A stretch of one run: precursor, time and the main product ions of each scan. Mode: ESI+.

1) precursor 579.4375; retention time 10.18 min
105.039 / 1, 107.054 / 1, 109.071 / 1, 119.057 / 1, 133.072 / 2, 159.094 / 1, 295.176 / 5, 321.172 / 3, 323.187 / 10, 324.191 / 2, 325.200 / 12, 326.206 / 3, 327.220 / 1, 535.397 / 1, 576.419 / 3, 576.492 / 5, 577.441 / 58, 579.437 / 100

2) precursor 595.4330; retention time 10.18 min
119.059 / 1, 145.073 / 1, 147.053 / 1, 159.091 / 1, 175.128 / 1, 310.299 / 1, 323.185 / 1, 325.204 / 1, 337.199 / 1, 339.183 / 22, 340.185 / 4, 341.195 / 4, 343.211 / 2, 511.373 / 1, 531.438 / 1, 592.441 / 16, 592.510 / 1, 592.682 / 3, 593.295 / 1, 593.450 / 8, 593.680 / 1, 595.433 / 100

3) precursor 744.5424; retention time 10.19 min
184.052 / 43, 205.066 / 4, 233.063 / 7, 251.075 / 44, 252.077 / 5, 269.086 / 7, 308.140 / 5, 311.097 / 3, 333.195 / 3, 572.390 / 5, 576.498 / 20, 577.502 / 7, 578.494 / 2, 579.440 / 5, 632.409 / 9, 684.519 / 9, 685.517 / 4, 687.479 / 6, 688.497 / 4, 741.588 / 6, 742.523 / 11, 744.542 / 100

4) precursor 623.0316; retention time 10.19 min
125.963 / 4, 287.936 / 4, 289.930 / 7, 290.912 / 4, 331.943 / 8, 351.951 / 7, 393.962 / 16, 413.970 / 12, 415.965 / 15, 455.985 / 14, 457.979 / 7, 475.991 / 19, 477.985 / 29, 540.003 / 87, 541.010 / 7, 558.017 / 31, 621.448 / 5, 623.032 / 100

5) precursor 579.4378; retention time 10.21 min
295.177 / 1, 323.187 / 5, 324.189 / 1, 325.204 / 2, 576.502 / 1, 577.440 / 7, 579.437 / 100

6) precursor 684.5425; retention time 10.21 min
133.039 / 3, 161.035 / 6, 179.049 / 6, 207.045 / 23, 208.046 / 3, 225.058 / 100, 226.061 / 15, 243.071 / 16, 264.109 / 13, 265.112 / 3, 282.123 / 4, 337.187 / 4, 355.201 / 16, 367.216 / 4, 427.238 / 4, 544.379 / 3, 558.483 / 8, 559.489 / 4, 625.477 / 5, 681.515 / 4, 681.543 / 5, 682.607 / 4

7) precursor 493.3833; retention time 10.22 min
269.121 / 22, 270.124 / 3, 325.211 / 3, 381.252 / 88, 382.257 / 19, 493.383 / 100

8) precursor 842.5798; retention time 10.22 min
184.054 / 1, 273.141 / 2, 300.147 / 3, 318.162 / 5, 328.147 / 3, 346.154 / 14, 347.157 / 4, 364.165 / 5, 365.176 / 1, 579.436 / 4, 580.436 / 2, 670.433 / 3, 671.431 / 1, 730.455 / 3, 761.609 / 2, 782.560 / 10, 783.575 / 7, 784.581 / 2, 785.546 / 2, 787.562 / 1, 839.624 / 1, 842.580 / 100

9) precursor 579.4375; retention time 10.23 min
323.187 / 4, 324.192 / 1, 577.438 / 2, 579.437 / 100

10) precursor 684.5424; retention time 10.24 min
179.048 / 6, 181.024 / 5, 192.116 / 5, 207.045 / 24, 225.058 / 100, 226.060 / 15, 243.068 / 11, 264.106 / 32, 265.108 / 7, 355.203 / 11, 369.232 / 8, 429.257 / 5, 467.333 / 8, 544.372 / 6, 544.880 / 6, 558.486 / 31, 559.487 / 15, 560.496 / 6, 681.477 / 8, 681.511 / 9, 681.595 / 6, 682.598 / 9

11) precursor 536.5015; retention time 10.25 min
94.032 / 2, 250.237 / 8, 256.249 / 3, 262.238 / 100, 263.241 / 20, 264.244 / 2, 280.249 / 17, 281.253 / 4, 518.490 / 3

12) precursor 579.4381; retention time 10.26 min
147.092 / 1, 161.108 / 1, 321.172 / 1, 323.187 / 8, 324.191 / 2, 325.202 / 2, 327.220 / 1, 577.434 / 6, 579.438 / 100

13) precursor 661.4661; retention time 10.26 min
161.035 / 3, 179.049 / 3, 207.046 / 7, 208.049 / 2, 225.057 / 34, 226.060 / 4, 243.070 / 2, 377.185 / 3, 434.243 / 3, 437.211 / 2, 489.316 / 8, 490.320 / 3, 546.373 / 13, 547.380 / 4, 549.336 / 13, 550.339 / 5, 601.445 / 11, 602.448 / 5, 603.447 / 2, 658.504 / 53, 659.507 / 24, 661.467 / 100

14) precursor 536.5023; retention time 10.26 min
94.032 / 3, 250.241 / 5, 251.240 / 2, 256.249 / 4, 262.238 / 100, 263.240 / 18, 264.251 / 6, 280.249 / 14, 281.254 / 3, 282.268 / 9, 283.270 / 2, 518.496 / 3

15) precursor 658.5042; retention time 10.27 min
161.035 / 4, 179.049 / 4, 197.056 / 4, 207.045 / 12, 225.058 / 52, 226.062 / 6, 341.200 / 5, 377.187 / 5, 434.244 / 6, 437.212 / 6, 489.315 / 14, 544.355 / 5, 546.376 / 21, 547.375 / 5, 549.339 / 27, 550.343 / 5, 601.444 / 25, 655.447 / 4, 655.511 / 8, 655.573 / 3, 656.485 / 16, 658.504 / 100

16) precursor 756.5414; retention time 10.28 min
228.121 / 2, 246.132 / 1, 256.116 / 2, 274.130 / 4, 292.145 / 2, 302.123 / 2, 317.165 / 1, 320.138 / 20, 321.141 / 3, 361.259 / 1, 472.264 / 3, 501.311 / 1, 584.391 / 6, 585.401 / 2, 586.398 / 1, 644.411 / 7, 645.417 / 3, 696.523 / 12, 697.523 / 4, 698.523 / 1, 753.567 / 1, 756.540 / 100

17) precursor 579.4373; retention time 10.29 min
119.057 / 1, 133.074 / 1, 145.077 / 1, 157.079 / 1, 175.089 / 1, 217.139 / 1, 253.164 / 1, 271.175 / 1, 282.265 / 2, 300.315 / 1, 301.199 / 1, 321.171 / 5, 322.173 / 1, 323.188 / 19, 324.191 / 3, 325.204 / 8, 339.183 / 2, 341.198 / 1, 576.416 / 2, 576.466 / 1, 577.425 / 31, 579.438 / 100

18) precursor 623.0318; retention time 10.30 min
269.919 / 4, 289.928 / 4, 329.945 / 4, 331.940 / 8, 351.947 / 5, 352.939 / 4, 367.217 / 5, 393.964 / 14, 413.972 / 13, 415.967 / 9, 455.979 / 14, 475.988 / 20, 477.985 / 29, 540.002 / 77, 541.006 / 10, 558.016 / 20, 621.447 / 6, 623.033 / 100

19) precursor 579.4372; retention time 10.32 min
105.040 / 1, 133.071 / 1, 143.058 / 1, 147.092 / 1, 196.074 / 1, 282.269 / 1, 321.167 / 1, 323.186 / 10, 324.191 / 2, 325.199 / 2, 327.216 / 1, 517.419 / 1, 576.431 / 1, 577.433 / 4, 579.437 / 100

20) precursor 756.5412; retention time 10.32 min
109.071 / 1, 177.140 / 1, 184.054 / 2, 274.131 / 2, 302.125 / 2, 320.139 / 6, 321.144 / 1, 338.148 / 1, 361.263 / 1, 375.242 / 1, 383.357 / 2, 472.270 / 2, 584.396 / 4, 585.406 / 2, 644.414 / 4, 645.417 / 2, 696.515 / 7, 697.523 / 3, 752.534 / 1, 753.544 / 4, 754.562 / 2, 756.539 / 100

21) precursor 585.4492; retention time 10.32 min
93.036 / 3, 119.056 / 2, 121.069 / 2, 135.087 / 2, 143.060 / 3, 145.073 / 5, 211.073 / 2, 255.196 / 2, 282.263 / 5, 299.294 / 2, 326.206 / 4, 327.216 / 12, 328.220 / 3, 329.232 / 3, 330.200 / 2, 581.450 / 6, 582.384 / 2, 582.454 / 58, 583.466 / 69, 585.450 / 100

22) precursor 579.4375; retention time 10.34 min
323.188 / 6, 324.189 / 1, 325.201 / 1, 576.433 / 1, 577.426 / 1, 579.437 / 100

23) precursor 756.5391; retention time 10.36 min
97.068 / 2, 107.050 / 3, 121.074 / 2, 123.089 / 3, 147.090 / 3, 161.107 / 3, 163.986 / 2, 173.110 / 3, 184.048 / 4, 255.199 / 3, 274.131 / 3, 320.140 / 8, 331.182 / 2, 381.344 / 2, 383.363 / 5, 409.377 / 3, 644.428 / 5, 696.527 / 3, 710.502 / 3, 753.563 / 4, 754.572 / 5, 756.536 / 100

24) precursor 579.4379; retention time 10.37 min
119.057 / 1, 161.108 / 1, 323.187 / 7, 324.190 / 2, 325.202 / 1, 463.300 / 1, 464.303 / 2, 576.430 / 10, 577.434 / 5, 579.437 / 100

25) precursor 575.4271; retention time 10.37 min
119.058 / 1, 321.172 / 1, 323.187 / 3, 333.156 / 1, 351.168 / 4, 352.175 / 1, 463.297 / 20, 464.302 / 7, 465.305 / 1, 573.445 / 2, 575.426 / 100

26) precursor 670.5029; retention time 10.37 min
81.034 / 1, 159.091 / 1, 161.107 / 1, 226.164 / 1, 255.193 / 1, 316.103 / 1, 334.118 / 2, 355.212 / 1, 381.342 / 1, 382.347 / 1, 417.300 / 3, 428.233 / 1, 446.245 / 7, 447.250 / 2, 558.376 / 22, 559.379 / 8, 560.381 / 1, 563.365 / 1, 667.504 / 1, 668.516 / 2, 670.503 / 100

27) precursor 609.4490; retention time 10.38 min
119.058 / 2, 121.074 / 1, 123.051 / 1, 133.071 / 2, 161.110 / 1, 296.317 / 2, 310.297 / 2, 323.191 / 1, 325.206 / 2, 340.301 / 2, 351.186 / 1, 352.386 / 2, 353.199 / 24, 354.204 / 8, 355.212 / 7, 356.213 / 2, 357.257 / 1, 549.423 / 2, 592.614 / 1, 606.470 / 3, 607.439 / 10, 609.450 / 100

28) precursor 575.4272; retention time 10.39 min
147.090 / 1, 321.164 / 1, 323.185 / 1, 333.159 / 1, 351.167 / 5, 352.174 / 1, 463.299 / 23, 464.303 / 6, 465.300 / 1, 573.452 / 2, 575.427 / 100

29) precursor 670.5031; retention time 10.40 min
147.089 / 1, 158.939 / 1, 159.092 / 1, 161.106 / 1, 271.226 / 1, 334.114 / 2, 381.343 / 1, 383.229 / 1, 417.303 / 9, 418.303 / 2, 428.235 / 2, 429.233 / 1, 446.243 / 6, 447.251 / 2, 558.374 / 21, 559.379 / 9, 560.379 / 2, 563.358 / 1, 667.512 / 6, 668.512 / 4, 668.568 / 3, 670.503 / 100

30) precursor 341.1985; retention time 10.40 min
205.990 / 5, 339.184 / 13, 341.198 / 100

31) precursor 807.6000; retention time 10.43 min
80.913 / 1, 90.942 / 1, 123.087 / 1, 137.069 / 1, 184.052 / 6, 191.991 / 1, 192.077 / 1, 226.931 / 1, 257.217 / 1, 369.344 / 1, 384.366 / 1, 527.355 / 2, 579.442 / 1, 674.556 / 1, 675.478 / 1, 804.086 / 1, 804.588 / 2, 804.714 / 1, 805.536 / 1, 805.598 / 1, 805.667 / 1, 807.600 / 100

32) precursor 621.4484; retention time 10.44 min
292.912 / 8, 329.948 / 6, 331.943 / 11, 365.200 / 100, 366.201 / 29, 373.952 / 6, 393.961 / 21, 413.970 / 18, 415.969 / 8, 455.981 / 21, 475.991 / 18, 477.985 / 31, 540.003 / 80, 541.005 / 12, 558.016 / 35, 561.425 / 10, 563.441 / 13, 565.459 / 15, 618.481 / 6, 619.431 / 10, 619.473 / 8, 621.447 / 77

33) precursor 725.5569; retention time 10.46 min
109.069 / 2, 139.044 / 1, 199.130 / 1, 217.180 / 1, 221.112 / 1, 325.262 / 1, 347.209 / 3, 469.308 / 36, 470.317 / 11, 495.248 / 1, 593.497 / 2, 664.453 / 1, 666.546 / 1, 685.435 / 4, 686.440 / 4, 722.428 / 1, 722.482 / 1, 722.570 / 2, 722.611 / 2, 723.301 / 1, 723.550 / 3, 725.556 / 100

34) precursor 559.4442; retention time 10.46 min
161.072 / 2, 203.095 / 18, 266.269 / 2, 284.285 / 3, 303.216 / 2, 362.255 / 3, 459.350 / 100, 460.353 / 31, 461.358 / 5, 538.517 / 5, 538.565 / 2, 539.523 / 4, 556.444 / 2, 557.453 / 6

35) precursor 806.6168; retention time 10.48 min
184.053 / 1, 191.984 / 1, 804.665 / 1, 806.616 / 100

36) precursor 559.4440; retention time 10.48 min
119.059 / 9, 123.087 / 8, 147.090 / 9, 161.104 / 6, 171.093 / 6, 173.106 / 6, 187.125 / 6, 203.097 / 20, 204.099 / 9, 266.266 / 10, 267.276 / 6, 284.283 / 8, 301.208 / 8, 305.227 / 8, 459.350 / 100, 460.355 / 21, 538.520 / 18, 539.519 / 9, 556.437 / 7, 557.281 / 6, 557.419 / 19, 557.456 / 25

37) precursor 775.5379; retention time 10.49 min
120.939 / 1, 163.984 / 1, 184.051 / 9, 285.245 / 1, 365.269 / 2, 383.357 / 1, 391.261 / 2, 551.274 / 1, 552.273 / 2, 663.410 / 11, 664.415 / 5, 665.417 / 2, 666.431 / 1, 715.516 / 2, 771.579 / 2, 771.631 / 1, 772.058 / 6, 772.580 / 8, 772.635 / 4, 773.074 / 3, 773.618 / 11, 775.537 / 100

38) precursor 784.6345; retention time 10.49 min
135.089 / 3, 147.091 / 3, 259.226 / 19, 260.230 / 4, 276.254 / 100, 277.258 / 22, 294.266 / 13, 328.310 / 19, 329.312 / 6, 394.359 / 4, 406.363 / 5, 424.373 / 16, 425.374 / 5, 574.552 / 4, 586.552 / 42, 587.559 / 22, 588.564 / 9, 589.567 / 5, 604.567 / 21, 605.570 / 9, 766.622 / 14, 767.634 / 6

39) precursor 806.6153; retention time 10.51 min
184.053 / 1, 806.615 / 100

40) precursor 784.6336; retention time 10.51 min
149.109 / 3, 184.051 / 5, 247.227 / 4, 259.226 / 15, 260.231 / 5, 276.254 / 100, 277.257 / 24, 294.266 / 14, 328.310 / 18, 329.312 / 7, 366.336 / 3, 394.361 / 4, 424.372 / 14, 425.374 / 4, 586.554 / 32, 587.556 / 12, 588.570 / 7, 589.571 / 4, 604.567 / 19, 605.568 / 11, 766.618 / 11, 767.618 / 5

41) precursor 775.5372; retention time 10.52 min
147.092 / 2, 149.103 / 2, 161.106 / 2, 184.051 / 15, 265.054 / 2, 267.071 / 6, 283.229 / 2, 285.085 / 4, 347.245 / 2, 383.363 / 4, 551.271 / 2, 663.413 / 7, 664.415 / 2, 665.418 / 4, 731.502 / 4, 771.568 / 4, 772.067 / 14, 772.573 / 15, 773.073 / 6, 773.343 / 2, 773.580 / 8, 775.536 / 100

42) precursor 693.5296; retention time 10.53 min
411.264 / 6, 412.269 / 1, 630.541 / 1, 651.479 / 1, 691.464 / 1, 693.530 / 100

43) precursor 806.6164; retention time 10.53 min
184.052 / 4, 191.985 / 1, 226.933 / 1, 376.311 / 1, 482.336 / 1, 496.319 / 1, 653.551 / 1, 738.572 / 4, 739.583 / 2, 741.591 / 1, 771.563 / 1, 803.589 / 1, 804.484 / 1, 804.533 / 1, 804.613 / 1, 804.679 / 1, 805.082 / 1, 806.618 / 100

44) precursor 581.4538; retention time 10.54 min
107.060 / 1, 151.082 / 1, 185.111 / 1, 187.128 / 1, 268.284 / 1, 281.281 / 1, 296.326 / 1, 311.137 / 1, 323.187 / 7, 324.193 / 2, 325.204 / 17, 326.206 / 4, 327.218 / 2, 343.215 / 2, 395.290 / 1, 578.428 / 6, 578.509 / 1, 578.669 / 1, 579.300 / 1, 579.338 / 1, 579.436 / 20, 581.453 / 100

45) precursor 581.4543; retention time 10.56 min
119.059 / 2, 135.090 / 1, 147.092 / 3, 161.110 / 1, 276.224 / 2, 279.221 / 1, 281.278 / 1, 282.267 / 5, 299.292 / 1, 323.187 / 9, 325.204 / 18, 326.206 / 5, 327.216 / 4, 562.622 / 1, 578.367 / 2, 578.437 / 3, 578.505 / 1, 578.655 / 1, 579.316 / 1, 579.349 / 2, 579.440 / 19, 581.453 / 100

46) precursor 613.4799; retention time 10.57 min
80.914 / 4, 137.027 / 4, 158.936 / 3, 282.271 / 5, 296.146 / 3, 310.298 / 5, 341.316 / 4, 354.206 / 4, 355.214 / 15, 356.211 / 5, 357.229 / 43, 358.230 / 8, 359.215 / 6, 359.244 / 7, 377.233 / 5, 555.431 / 4, 592.603 / 5, 610.444 / 8, 610.496 / 5, 610.686 / 5, 611.467 / 100, 613.480 / 84

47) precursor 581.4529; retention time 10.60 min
85.067 / 2, 95.052 / 3, 264.251 / 2, 281.237 / 2, 282.266 / 11, 283.271 / 3, 294.232 / 2, 296.311 / 2, 299.292 / 3, 300.311 / 3, 323.185 / 5, 325.204 / 32, 326.203 / 7, 327.216 / 9, 515.439 / 3, 537.533 / 3, 578.425 / 6, 578.482 / 4, 578.658 / 3, 579.454 / 55, 579.659 / 3, 581.454 / 100

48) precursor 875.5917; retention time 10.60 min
207.977 / 3, 259.082 / 3, 277.096 / 5, 287.077 / 3, 305.090 / 5, 323.103 / 17, 324.103 / 5, 362.147 / 3, 379.167 / 5, 703.445 / 3, 763.457 / 3, 806.616 / 11, 807.622 / 5, 812.592 / 6, 815.575 / 9, 816.587 / 8, 817.576 / 4, 872.626 / 44, 872.735 / 3, 873.565 / 3, 873.631 / 31, 875.594 / 100

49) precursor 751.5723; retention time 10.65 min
184.052 / 1, 347.212 / 1, 361.263 / 1, 362.264 / 1, 469.311 / 2, 470.309 / 1, 748.616 / 1, 749.550 / 1, 749.593 / 1, 751.572 / 100

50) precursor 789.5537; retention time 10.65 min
207.083 / 2, 235.078 / 2, 261.060 / 2, 279.074 / 8, 280.074 / 1, 297.084 / 3, 298.087 / 1, 565.295 / 3, 617.405 / 2, 674.461 / 2, 675.469 / 1, 677.423 / 7, 678.437 / 3, 729.529 / 7, 730.540 / 3, 731.558 / 1, 785.545 / 2, 786.057 / 7, 786.586 / 21, 787.057 / 2, 787.600 / 12, 789.553 / 100

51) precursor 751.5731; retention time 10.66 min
184.050 / 1, 361.264 / 1, 469.307 / 3, 470.319 / 1, 709.524 / 1, 751.573 / 100

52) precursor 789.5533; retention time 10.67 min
207.083 / 1, 235.081 / 2, 261.067 / 1, 279.073 / 9, 280.076 / 2, 297.084 / 7, 298.087 / 1, 353.148 / 2, 505.276 / 1, 565.306 / 1, 617.401 / 6, 618.407 / 3, 674.458 / 2, 677.423 / 7, 678.425 / 3, 729.533 / 9, 730.530 / 4, 731.539 / 2, 786.054 / 2, 786.589 / 15, 787.594 / 8, 789.552 / 100

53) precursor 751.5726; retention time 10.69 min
469.310 / 3, 470.318 / 1, 709.515 / 1, 751.573 / 100

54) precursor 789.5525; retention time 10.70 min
207.083 / 2, 217.065 / 2, 233.064 / 2, 235.078 / 2, 251.075 / 1, 261.059 / 2, 279.072 / 13, 280.078 / 2, 297.083 / 9, 298.089 / 2, 353.152 / 1, 505.272 / 2, 617.401 / 5, 618.409 / 2, 674.464 / 2, 677.425 / 4, 678.430 / 1, 729.530 / 10, 730.531 / 4, 786.588 / 14, 787.588 / 8, 789.553 / 100

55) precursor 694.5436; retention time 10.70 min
152.041 / 1, 279.217 / 2, 293.231 / 1, 374.295 / 15, 375.299 / 2, 376.306 / 1, 438.297 / 28, 439.298 / 9, 440.290 / 1, 467.251 / 1, 473.432 / 1, 559.516 / 1, 579.384 / 4, 580.397 / 1, 614.555 / 1, 630.545 / 25, 631.548 / 12, 632.553 / 2, 679.515 / 1, 691.512 / 36, 692.518 / 17, 694.544 / 100

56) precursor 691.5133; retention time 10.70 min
152.041 / 2, 369.343 / 3, 374.296 / 28, 375.299 / 6, 376.308 / 2, 438.295 / 71, 439.295 / 12, 440.297 / 2, 465.238 / 5, 467.257 / 3, 560.503 / 2, 577.370 / 16, 578.372 / 6, 579.383 / 13, 580.394 / 6, 630.545 / 57, 631.547 / 18, 632.557 / 3, 679.515 / 2, 688.565 / 2, 689.499 / 61, 691.513 / 100

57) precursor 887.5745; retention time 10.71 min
346.155 / 4, 374.150 / 6, 531.240 / 10, 549.241 / 5, 559.236 / 6, 591.258 / 100, 592.263 / 38, 593.273 / 9, 608.265 / 18, 609.271 / 53, 610.275 / 19, 611.283 / 3, 818.605 / 6, 819.609 / 8, 824.604 / 5, 825.608 / 8, 869.556 / 17, 870.567 / 5, 871.570 / 5, 884.629 / 74, 885.627 / 51, 887.573 / 23

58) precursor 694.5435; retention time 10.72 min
124.009 / 1, 152.043 / 1, 166.057 / 1, 374.294 / 19, 375.299 / 4, 376.307 / 2, 423.276 / 1, 438.296 / 33, 439.298 / 9, 440.294 / 3, 559.501 / 1, 579.385 / 4, 580.389 / 1, 614.545 / 1, 615.551 / 1, 630.543 / 31, 631.546 / 13, 632.553 / 2, 679.514 / 1, 691.515 / 17, 692.517 / 8, 694.543 / 100

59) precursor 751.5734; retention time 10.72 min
109.073 / 1, 321.301 / 1, 361.266 / 1, 375.242 / 1, 469.308 / 3, 470.310 / 1, 597.449 / 1, 685.550 / 1, 694.535 / 1, 695.536 / 1, 709.517 / 1, 748.571 / 1, 749.604 / 1, 751.572 / 100

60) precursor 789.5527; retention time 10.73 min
189.070 / 1, 207.082 / 1, 233.064 / 2, 235.078 / 1, 251.074 / 1, 261.061 / 2, 279.071 / 16, 280.075 / 4, 297.085 / 11, 298.086 / 1, 353.149 / 2, 617.407 / 4, 618.410 / 2, 674.458 / 2, 677.429 / 5, 678.427 / 2, 729.532 / 9, 730.533 / 5, 731.541 / 1, 786.588 / 13, 787.591 / 8, 789.553 / 100

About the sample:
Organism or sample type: Sarcophyton glaucum
Acquired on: maXis
Preparation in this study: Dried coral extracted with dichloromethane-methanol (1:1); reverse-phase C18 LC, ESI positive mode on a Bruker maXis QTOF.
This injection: material: soft coral, dried; setting: marine, 5-30 m depth; extract: dichloromethane-methanol (1:1); method: C18 reverse phase, ESI positive, maXis
Project: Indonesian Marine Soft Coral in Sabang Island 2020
